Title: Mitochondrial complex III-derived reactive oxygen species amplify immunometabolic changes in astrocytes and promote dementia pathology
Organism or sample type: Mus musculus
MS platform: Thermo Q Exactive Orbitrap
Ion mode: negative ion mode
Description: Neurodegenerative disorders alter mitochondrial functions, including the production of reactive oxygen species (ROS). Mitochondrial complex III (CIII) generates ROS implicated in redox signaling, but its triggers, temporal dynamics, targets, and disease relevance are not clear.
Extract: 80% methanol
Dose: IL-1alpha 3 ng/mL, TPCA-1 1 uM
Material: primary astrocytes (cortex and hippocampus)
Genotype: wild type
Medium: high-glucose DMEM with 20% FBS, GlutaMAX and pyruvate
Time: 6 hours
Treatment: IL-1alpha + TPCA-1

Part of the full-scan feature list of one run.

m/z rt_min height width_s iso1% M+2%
358.002 12.74 6.3e4 11 - -
294.871 12.74 5.7e4 6 - -
133.052 12.74 5.0e4 19 - -
173.082 12.74 4.5e4 12 - -
202.932 12.74 4.5e4 9 - -
904.727 12.74 3.7e4 9 - -
496.862 12.76 2.8e5 40 - -
172.025 12.76 1.2e5 12 - -
203.056 12.76 1.1e5 36 - -
117.056 12.76 8.6e4 294 - -
98.949 12.76 6.5e4 56 - -
271.105 12.76 4.4e4 10 - -
806.752 12.76 4.4e4 14 - -
314.880 12.76 4.3e4 9 - -
139.040 12.76 3.9e4 16 - -
336.875 12.76 2.8e4 9 - -
135.945 12.78 2.9e5 22 - -
387.092 12.78 2.3e5 12 - -
137.940 12.78 1.4e5 25 - -
198.893 12.78 1.0e5 24 - -
152.035 12.78 8.1e4 292 - -
171.066 12.78 7.3e4 20 - -
142.014 12.78 5.6e4 10 - -
142.025 12.78 4.7e4 15 - -
518.844 12.78 4.7e4 21 - -
138.056 12.78 4.5e4 32 - -
116.983 12.78 4.3e4 11 - -
121.040 12.78 3.8e4 9 - -
72.009 12.78 3.6e4 20 - -
304.991 12.78 3.5e4 9 - -
716.760 12.78 3.3e4 11 - -
75.009 12.80 4.0e5 5 - -
241.059 12.80 2.2e5 22 - -
100.004 12.80 1.2e5 401 - -
96.945 12.80 9.8e4 19 - -
495.866 12.80 7.4e4 26 - -
127.051 12.80 7.3e4 22 - -
169.025 12.80 4.0e4 15 - -
253.093 12.80 3.8e4 21 - -
178.051 12.80 3.7e4 22 - -
186.041 12.80 3.6e4 14 - -
150.002 12.80 3.3e4 21 - -
154.975 12.80 3.1e4 11 - -
242.991 12.82 2.6e5 11 - -
178.884 12.82 2.2e5 33 - -
193.953 12.82 2.2e5 21 - -
207.014 12.82 1.7e5 12 - -
261.001 12.82 1.7e5 12 - -
95.976 12.82 1.4e5 20 - -
339.036 12.82 5.4e4 20 - -
414.885 12.82 5.3e4 24 - -
182.046 12.82 5.0e4 17 - -
134.024 12.82 3.8e4 39 - -
173.009 12.82 3.8e4 12 - -
181.025 12.82 2.8e4 11 - -
210.007 12.84 1.6e5 14 - -
632.781 12.84 9.0e4 21 - -
166.018 12.84 7.8e4 11 - -
169.062 12.84 4.1e4 33 - -
180.066 12.84 4.0e4 26 - -
217.030 12.84 3.5e4 12 - -
106.041 12.84 3.4e4 24 - -
197.894 12.86 2.9e5 33 16 -
194.901 12.86 1.6e5 25 - -
103.004 12.86 1.4e5 15 - -
652.755 12.86 1.3e5 24 - -
96.009 12.86 8.2e4 299 - -
127.004 12.86 7.3e4 12 - -
316.909 12.86 4.7e4 20 - -
130.039 12.86 4.6e4 28 - -
240.018 12.86 3.8e4 10 - -
179.884 12.86 2.9e4 14 - -
141.030 12.88 1.1e5 293 - -
171.102 12.88 7.4e4 292 - -
611.798 12.88 4.8e4 22 - -
113.061 12.88 3.2e4 11 - -
172.061 12.88 2.9e4 12 - -
510.860 12.90 3.5e5 25 - -
387.010 12.90 1.8e5 16 - -
608.837 12.90 1.6e5 22 - -
532.842 12.90 1.0e5 22 - -
630.818 12.90 8.8e4 19 - -
124.007 12.90 8.6e4 20 - -
706.812 12.90 7.9e4 26 - -
538.818 12.90 6.3e4 20 - -
480.982 12.90 6.0e4 12 - -
172.098 12.90 3.6e4 17 - -
176.035 12.90 3.3e4 11 - -
89.025 12.90 3.0e4 9 - -
119.025 12.90 2.9e4 26 - -
428.855 12.93 1.1e5 30 - -
268.988 12.93 9.2e4 10 - -
123.056 12.93 8.4e4 305 - -
458.852 12.93 5.4e4 21 - -
165.030 12.93 4.0e4 197 - -
82.041 12.93 3.8e4 32 - -
654.761 12.93 3.8e4 11 - -
145.025 12.93 3.4e4 25 - -
199.007 12.93 3.0e4 15 - -
151.026 12.93 2.8e4 16 - -
314.894 12.93 2.7e4 11 - -
153.019 12.95 5.5e4 15 - -
199.170 12.95 4.9e4 27 - -
161.036 12.95 4.5e4 17 - -
87.045 12.95 3.3e4 298 - -
532.825 12.95 3.3e4 6 - -
180.030 12.95 3.3e4 54 - -
523.057 12.97 6.9e4 10 - -
151.040 12.97 6.9e4 299 - -
305.032 12.97 6.4e4 10 - -
97.040 12.97 5.9e4 9 - -
114.002 12.97 4.4e4 16 - -
78.957 12.97 3.4e4 12 - -
290.036 12.97 3.2e4 10 - -
149.994 12.97 3.0e4 9 - -
425.080 12.99 2.7e5 12 17 -
143.071 12.99 1.2e5 298 - -
207.051 12.99 1.0e5 284 - -
336.954 12.99 7.7e4 14 - -
406.075 12.99 7.3e4 10 - -
232.939 12.99 5.7e4 18 - -
728.792 12.99 4.7e4 15 - -
644.906 12.99 3.8e4 9 - -
162.031 12.99 3.4e4 8 - -
308.098 13.01 1.8e5 12 - -
126.031 13.01 1.0e5 10 - -
379.955 13.01 7.5e4 10 - -
401.937 13.01 5.6e4 9 - -
168.030 13.01 5.0e4 22 - -
434.930 13.01 3.9e4 6 - -
454.838 13.01 3.3e4 9 - -
434.850 13.01 2.9e4 9 - -
281.978 13.03 2.9e5 10 - -
96.967 13.03 2.1e5 14 - -
98.967 13.03 1.5e5 48 - -
434.864 13.03 9.4e4 22 - -
170.046 13.03 6.9e4 294 - -
391.021 13.03 5.3e4 17 - -
201.135 13.03 5.2e4 21 - -
336.886 13.03 5.1e4 16 - -
818.590 13.03 4.2e4 18 - -
188.056 13.03 4.1e4 42 - -
155.021 13.03 3.4e4 25 - -
351.104 13.03 3.3e4 13 - -
144.038 13.03 3.3e4 31 - -
130.015 13.03 3.3e4 21 - -
116.043 13.03 3.1e4 27 - -
274.025 13.05 4.0e5 10 - -
133.056 13.05 1.7e5 11 - -
133.006 13.05 1.3e5 19 - -
331.947 13.05 7.0e4 7 - -
164.035 13.05 6.4e4 26 - -
294.083 13.05 4.6e4 10 - -
157.062 13.05 4.4e4 14 - -
391.967 13.05 3.6e4 5 - -
266.967 13.07 1.4e5 15 - -
115.076 13.07 6.4e4 25 - -
117.008 13.07 6.3e4 16 - -
135.971 13.07 4.9e4 26 - -
139.999 13.07 4.7e4 16 - -
115.007 13.07 4.5e4 7 - -
150.020 13.07 4.2e4 20 - -
197.056 13.07 3.6e4 20 - -
241.012 13.09 1.9e5 16 - -
72.993 13.09 1.3e5 22 - -
701.942 13.09 1.1e5 22 - -
252.973 13.09 1.0e5 11 - -
290.981 13.09 9.8e4 10 - -
127.003 13.09 6.2e4 22 - -
96.995 13.09 4.6e4 10 - -
152.046 13.09 4.5e4 17 - -
100.040 13.09 4.5e4 240 - -
941.844 13.09 4.0e4 13 - -
350.950 13.09 3.9e4 7 - -
308.968 13.09 3.9e4 18 - -
227.201 13.09 3.7e4 12 - -
163.015 13.09 3.6e4 36 - -
128.018 13.09 3.3e4 21 - -
181.025 13.09 3.1e4 25 - -
178.044 13.09 3.0e4 13 - -
308.992 13.11 1.5e5 10 - -
919.866 13.11 1.1e5 13 - -
196.013 13.11 9.1e4 11 - -
158.046 13.11 7.8e4 178 - -
156.998 13.11 5.5e4 34 - -
242.080 13.11 4.3e4 55 - -
149.035 13.11 3.3e4 20 - -
75.009 13.13 3.2e5 11 - -
146.025 13.13 1.5e5 298 - -
132.974 13.13 1.5e5 16 - -
338.988 13.13 1.4e5 16 - -
154.087 13.13 9.3e4 290 - -
158.910 13.13 7.8e4 12 - -
145.062 13.13 7.5e4 60 - -
151.051 13.13 6.5e4 36 - -
131.071 13.13 5.7e4 103 - -
843.868 13.13 5.1e4 10 - -
215.005 13.13 4.8e4 11 - -
139.007 13.13 4.6e4 16 - -
386.969 13.13 4.0e4 9 - -
735.403 13.13 3.7e4 12 - -
313.462 13.15 1.8e5 16 - -
125.035 13.15 9.0e4 263 - -
272.947 13.15 7.2e4 36 - -
661.978 13.15 5.5e4 11 - -
154.026 13.15 5.1e4 92 - -
202.029 13.15 4.4e4 17 - -
177.078 13.15 4.4e4 292 - -
121.041 13.15 3.7e4 23 - -
821.888 13.17 1.7e5 22 32 26
155.046 13.17 9.4e4 292 - -
745.893 13.17 8.8e4 31 - -
176.981 13.17 5.9e4 25 - -
685.913 13.17 5.2e4 10 - -
920.865 13.17 3.0e4 10 - -
674.923 13.19 1.8e5 13 61 -
286.478 13.19 1.3e5 17 27 -
102.056 13.19 9.2e4 299 - -
830.444 13.19 7.7e4 8 80 -
392.904 13.19 6.9e4 20 - -
242.985 13.19 6.8e4 237 - -
563.934 13.19 6.2e4 15 - -
361.452 13.19 4.9e4 11 - -
321.480 13.19 4.6e4 10 - -
150.056 13.19 4.2e4 137 - -
628.937 13.19 3.4e4 7 - -
166.015 13.19 3.0e4 18 - -
527.955 13.21 3.1e5 10 41 -
311.469 13.21 3.0e5 15 29 -
282.462 13.21 2.8e5 13 26 -
252.490 13.21 2.8e5 12 - -
319.043 13.21 1.1e5 15 - -
626.435 13.21 7.2e4 11 - -
260.860 13.21 7.1e4 10 - -
212.980 13.21 6.9e4 16 - -
129.031 13.21 6.2e4 27 - -
291.027 13.21 5.8e4 266 - -
185.082 13.21 5.5e4 300 - -
123.902 13.21 4.7e4 13 - -
283.461 13.21 4.1e4 10 - -
890.421 13.21 3.9e4 7 - -
96.987 13.21 3.2e4 12 - -
535.037 13.23 2.7e5 13 17 -
349.054 13.23 1.4e5 22 - -
164.071 13.23 1.3e5 267 - -
647.916 13.23 1.1e5 20 - -
236.987 13.23 9.1e4 12 - -
781.456 13.23 7.5e4 12 52 -
879.432 13.23 7.1e4 7 72 -
127.040 13.23 6.4e4 263 - -
577.946 13.23 5.1e4 11 - -
655.469 13.23 4.9e4 12 - -
126.499 13.23 3.8e4 12 - -
264.976 13.25 1.9e5 12 38 -
576.947 13.25 1.2e5 15 66 -
139.015 13.25 1.2e5 298 - -
316.954 13.25 1.2e5 13 - -
565.962 13.25 1.1e5 10 49 -
734.903 13.25 6.9e4 18 - -
217.003 13.25 4.7e4 22 - -
134.036 13.25 2.8e4 12 - -
546.502 13.27 1.6e5 12 52 -
120.038 13.27 1.4e5 305 - -
528.458 13.27 1.4e5 12 90 -
147.020 13.27 6.0e4 281 - -
187.097 13.27 5.7e4 279 - -
859.974 13.27 3.8e4 10 - -
162.031 13.27 3.2e4 60 - -
170.997 13.29 6.4e4 39 - -
159.066 13.29 6.2e4 12 - -
138.031 13.29 6.0e4 258 - -
272.480 13.29 5.6e4 11 - -
155.021 13.29 4.2e4 23 - -
636.927 13.29 4.0e4 9 - -
447.031 13.29 3.4e4 21 - -
116.972 13.29 3.4e4 82 - -
187.010 13.29 3.3e4 16 - -
724.413 13.29 2.9e4 15 - -
149.009 13.31 3.2e5 16 - -
157.087 13.31 1.2e5 299 - -
587.030 13.31 7.5e4 11 - -
527.971 13.31 6.8e4 14 - -
225.985 13.31 6.6e4 15 - -
609.961 13.31 6.4e4 20 - -
141.264 13.31 6.4e4 13 - -
108.045 13.31 5.6e4 201 - -
536.068 13.31 3.7e4 10 - -
176.035 13.31 3.3e4 268 - -
174.041 13.31 3.0e4 58 - -
189.004 13.31 2.7e4 10 - -
165.019 13.33 1.8e5 15 - -
663.024 13.33 1.1e5 13 - -
156.066 13.33 8.2e4 303 - -
595.491 13.33 6.4e4 11 - -
233.154 13.33 5.2e4 273 - -
241.989 13.33 4.4e4 12 - -
564.988 13.33 4.3e4 13 - -
150.020 13.33 4.2e4 9 - -
358.948 13.33 3.9e4 7 - -
216.013 13.33 3.7e4 119 - -
685.007 13.35 1.1e5 15 - -
454.976 13.35 8.8e4 28 - -
131.091 13.35 4.5e4 137 - -
203.140 13.35 3.8e4 16 - -
270.002 13.35 3.8e4 9 - -
139.007 13.35 2.8e4 18 - -
106.041 13.35 2.7e4 7 - -
117.075 13.35 2.7e4 20 - -
98.025 13.38 2.0e5 260 - -
782.983 13.38 5.6e4 18 - -
167.046 13.38 5.3e4 96 - -
115.051 13.38 4.2e4 147 - -
194.955 13.40 7.2e4 13 - -
135.050 13.40 4.9e4 81 - -
112.052 13.40 3.2e4 42 - -
226.003 13.40 3.1e4 19 - -
183.041 13.40 2.9e4 25 - -
287.995 13.42 7.7e4 29 - -
114.936 13.42 5.0e4 85 - -
114.028 13.42 4.4e4 49 - -
308.978 13.42 2.9e4 14 - -
512.822 13.44 3.2e5 20 - -
500.972 13.44 2.1e5 15 11 -
99.009 13.44 1.8e5 236 - -
742.068 13.44 1.6e5 14 28 -
432.856 13.44 8.3e4 21 - -
398.886 13.44 4.6e4 18 - -
256.917 13.44 4.0e4 23 - -
194.939 13.46 1.1e5 19 - -
142.998 13.46 1.0e5 14 - -
610.798 13.46 6.5e4 18 - -
176.943 13.46 4.0e4 13 - -
840.045 13.46 3.7e4 14 - -
143.054 13.46 3.5e4 75 - -
176.928 13.46 3.1e4 16 - -
162.041 13.46 3.0e4 18 - -
414.846 13.48 3.0e5 20 - -
193.953 13.48 2.1e5 23 - -
178.940 13.48 7.4e4 25 - -
510.845 13.48 6.3e4 30 - -
330.879 13.48 5.7e4 22 - -
474.812 13.48 5.3e4 15 - -
378.886 13.48 5.1e4 28 - -
137.940 13.48 4.8e4 23 - -
227.015 13.48 4.8e4 224 - -
532.825 13.48 4.5e4 18 - -
200.986 13.48 4.3e4 20 - -
195.951 13.48 4.2e4 20 - -
128.040 13.48 3.6e4 38 - -
72.009 13.48 3.3e4 48 - -
185.118 13.48 2.8e4 30 - -
95.976 13.50 1.6e5 25 - -
275.088 13.50 1.6e5 11 - -
394.846 13.50 1.3e5 19 - -
135.945 13.50 1.3e5 16 - -
194.955 13.50 7.9e4 13 - -
458.853 13.50 7.1e4 23 - -
414.858 13.50 6.3e4 23 - -
173.009 13.50 5.0e4 19 - -
124.051 13.50 4.8e4 195 - -
179.035 13.50 4.1e4 51 - -
360.876 13.50 3.5e4 15 - -
296.869 13.50 3.3e4 22 - -
150.002 13.50 3.3e4 28 - -
488.877 13.50 3.2e4 14 - -
413.870 13.50 3.1e4 28 - -
135.895 13.50 2.9e4 15 - -
144.038 13.50 2.9e4 42 - -
552.802 13.50 2.9e4 13 - -
236.903 13.52 2.6e5 22 - -
532.843 13.52 9.6e4 22 - -
630.819 13.52 5.4e4 17 - -
632.781 13.52 4.0e4 15 - -
198.899 13.52 3.9e4 31 - -
176.944 13.52 3.3e4 15 - -
373.065 13.52 3.1e4 10 - -
207.015 13.52 2.8e4 18 - -
314.880 13.54 2.5e5 19 - -
352.890 13.54 1.1e5 19 - -
454.838 13.54 8.4e4 19 - -
534.803 13.54 7.2e4 22 - -
354.838 13.54 5.2e4 24 - -
332.890 13.54 3.4e4 19 - -
121.041 13.54 3.2e4 8 - -
643.116 13.54 3.0e4 6 - -
654.764 13.54 2.9e4 5 - -
274.872 13.57 1.9e5 30 - -
510.860 13.57 1.0e5 20 - -
255.913 13.57 7.5e4 23 - -
256.910 13.57 5.3e4 22 - -
428.856 13.57 5.1e4 21 - -
234.913 13.57 4.9e4 20 - -
608.836 13.57 3.8e4 19 - -
275.872 13.57 3.6e4 55 - -
172.098 13.57 3.3e4 235 - -
273.013 13.59 1.9e5 13 - -
182.997 13.59 1.8e5 17 - -
232.902 13.59 4.8e4 27 - -
272.924 13.59 3.6e4 22 - -
272.019 13.59 3.5e4 9 - -
